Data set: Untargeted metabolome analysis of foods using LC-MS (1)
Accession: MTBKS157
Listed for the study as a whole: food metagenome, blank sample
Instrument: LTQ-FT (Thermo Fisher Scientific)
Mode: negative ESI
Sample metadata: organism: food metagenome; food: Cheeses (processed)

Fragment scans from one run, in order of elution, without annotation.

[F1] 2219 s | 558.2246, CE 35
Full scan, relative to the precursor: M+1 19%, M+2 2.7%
243.1509 [23]
306.1586 [18]
314.2543 [31]
321.0581 [16]
350.2328 [23]
411.4104 [13]
429.2194 [85]
470.3478 [226]
496.2850 [15]
514.2331 [999]
540.2336 [78]

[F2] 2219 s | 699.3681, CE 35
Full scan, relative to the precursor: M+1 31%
224.1465 [133]
225.1253 [78]
338.3085 [46]
355.2378 [200]
356.2031 [273]
357.3270 [95]
373.3193 [52]
374.3371 [57]
454.3987 [57]
471.5745 [145]
472.4106 [179]
473.3689 [97]
568.4698 [202]
569.3809 [474]
570.4250 [478]
682.5855 [336]
683.4466 [999]
684.4611 [752]

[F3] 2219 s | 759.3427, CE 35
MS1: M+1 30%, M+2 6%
370.2783 [26]
499.3386 [83]
594.6238 [14]
612.4239 [87]
630.4675 [57]
702.0660 [16]
723.3308 [31]
741.5008 [999]

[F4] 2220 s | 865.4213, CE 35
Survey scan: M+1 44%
639.5024 [31]
719.4324 [198]
737.4593 [10]
847.4199 [999]

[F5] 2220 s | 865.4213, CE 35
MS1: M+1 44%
639.4849 [37]
719.5160 [151]
720.4487 [70]
737.4750 [13]
847.4700 [999]
848.3916 [373]

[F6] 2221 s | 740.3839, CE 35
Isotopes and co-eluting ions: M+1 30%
241.2989 [13]
340.3228 [130]
358.2448 [16]
369.3430 [12]
383.3681 [11]
397.2919 [97]
398.4134 [63]
415.2691 [164]
469.3767 [121]
526.4790 [107]
544.3510 [999]
549.3956 [46]
593.5030 [264]
611.3979 [703]
694.1281 [14]
722.4158 [644]

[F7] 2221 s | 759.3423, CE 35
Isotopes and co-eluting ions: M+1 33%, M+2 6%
370.4182 [14]
499.2972 [39]
612.4727 [91]
630.3646 [39]
723.3231 [22]
741.4989 [999]

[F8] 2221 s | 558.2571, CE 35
224.0464 [11]
243.1726 [61]
306.1621 [14]
314.2330 [101]
321.0946 [11]
350.2661 [14]
411.2985 [40]
429.3229 [257]
470.2549 [241]
496.4042 [44]
514.2988 [999]
540.2728 [162]

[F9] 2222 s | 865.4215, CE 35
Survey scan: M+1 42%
639.5441 [30]
719.4197 [177]
737.3489 [12]
847.4194 [999]

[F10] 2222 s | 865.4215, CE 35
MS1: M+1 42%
639.4813 [34]
640.4863 [11]
719.4681 [150]
720.5211 [75]
737.3378 [13]
844.5886 [21]
847.4814 [999]
848.4001 [421]

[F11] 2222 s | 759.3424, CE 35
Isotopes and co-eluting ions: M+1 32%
370.2005 [19]
499.3061 [58]
594.3366 [11]
612.4155 [88]
630.3953 [43]
723.4380 [27]
741.4190 [999]

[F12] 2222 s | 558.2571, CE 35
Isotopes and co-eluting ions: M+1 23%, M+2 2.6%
224.0990 [20]
243.1208 [119]
306.1339 [20]
314.1985 [187]
321.0970 [14]
331.2902 [11]
350.1844 [16]
364.9167 [11]
411.2396 [101]
429.3411 [487]
470.2551 [228]
496.3474 [72]
513.6509 [77]
514.2869 [999]
540.2612 [321]
